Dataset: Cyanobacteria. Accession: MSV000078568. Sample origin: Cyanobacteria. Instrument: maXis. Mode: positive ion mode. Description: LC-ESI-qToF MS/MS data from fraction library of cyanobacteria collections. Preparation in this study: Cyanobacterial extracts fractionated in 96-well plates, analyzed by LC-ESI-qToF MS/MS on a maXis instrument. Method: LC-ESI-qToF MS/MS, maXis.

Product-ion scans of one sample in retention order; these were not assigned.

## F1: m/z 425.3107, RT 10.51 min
119.0860/648
145.0982/689
163.1113/635
178.8552/635
207.2066/635
213.0789/851
221.1319/648
226.9510/865
288.9156/878
299.1725/676
377.2397/689
385.2855/635
408.3907/635
423.2286/1000

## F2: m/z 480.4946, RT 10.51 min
133.0843/803
175.0256/803
189.0139/738
228.2658/754
256.3033/803
285.3398/902
411.4805/869
418.1791/721
433.3483/688
441.2927/1000
442.2881/787
473.7887/705
477.4075/672
478.2339/721

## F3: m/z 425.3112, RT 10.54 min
135.0007/985
149.0237/696
150.0431/609
157.0994/783
226.9538/565
316.0783/637
337.1324/681
366.2261/580
386.1683/768
386.3091/609
390.3003/783
407.3616/1000
423.2327/623
423.3620/609

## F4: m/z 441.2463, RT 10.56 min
151.1566/532
158.9644/394
169.0133/459
183.0975/367
231.0850/385
237.7655/385
261.1617/550
282.1223/440
287.1406/358
352.2399/495
389.4048/431
407.3297/358
433.6629/440
438.2395/1000

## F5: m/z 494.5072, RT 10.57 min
178.1108/104
184.0815/121
226.9510/401
270.2419/636
271.2457/326
272.2492/110
284.3121/123
424.2674/119
438.3220/112
463.7770/104
472.2955/123
492.3987/1000
492.4629/104
492.5445/137

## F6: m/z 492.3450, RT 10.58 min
216.9268/166
226.2081/104
226.9562/98
242.2875/156
270.2424/1000
271.2408/133
272.2492/160
288.9268/160
352.8076/107
359.0877/100
423.7469/100
489.4944/98
490.3085/100
490.4283/102

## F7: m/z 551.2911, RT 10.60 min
133.0979/363
158.1511/309
232.1235/333
282.3134/446
297.1555/304
298.3399/458
336.9424/304
447.8394/292
481.2603/446
508.5468/423
520.8073/327
547.4207/411
548.4294/1000
549.4344/339

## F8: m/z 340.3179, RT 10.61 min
97.0610/704
112.0454/926
202.9837/889
239.1420/704
247.9068/741
273.1412/1000
323.1641/685
324.3240/815
327.1933/667
338.1709/759

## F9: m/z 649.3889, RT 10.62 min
155.0711/656
158.9619/1000
243.9400/698
265.2678/521
272.1560/593
358.2174/521
378.8977/917
444.8743/729
498.9114/604
562.3950/521
645.5157/562
647.3936/604
647.4466/750
647.4991/719

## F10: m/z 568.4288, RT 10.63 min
226.9512/806
294.9374/293
296.9400/122
362.9228/1000
363.9251/156
397.2935/232
398.2947/135
430.9116/607
500.8517/117
565.3481/114
565.4485/484
566.3852/105
566.4481/148
566.8068/125

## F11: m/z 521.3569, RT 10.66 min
165.1099/168
271.1562/515
307.1128/165
320.8642/196
343.8888/203
383.0828/172
397.2916/364
441.2943/1000
442.2971/595
443.2980/193
490.3104/199
503.2966/193
518.3387/247
519.4014/316

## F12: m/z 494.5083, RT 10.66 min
146.0972/449
226.9514/1000
248.9737/413
284.1786/440
318.8017/743
326.2990/422
345.3404/477
369.9872/440
427.2366/532
446.2967/440
463.2679/495
491.3683/523
492.4015/871
492.5443/578
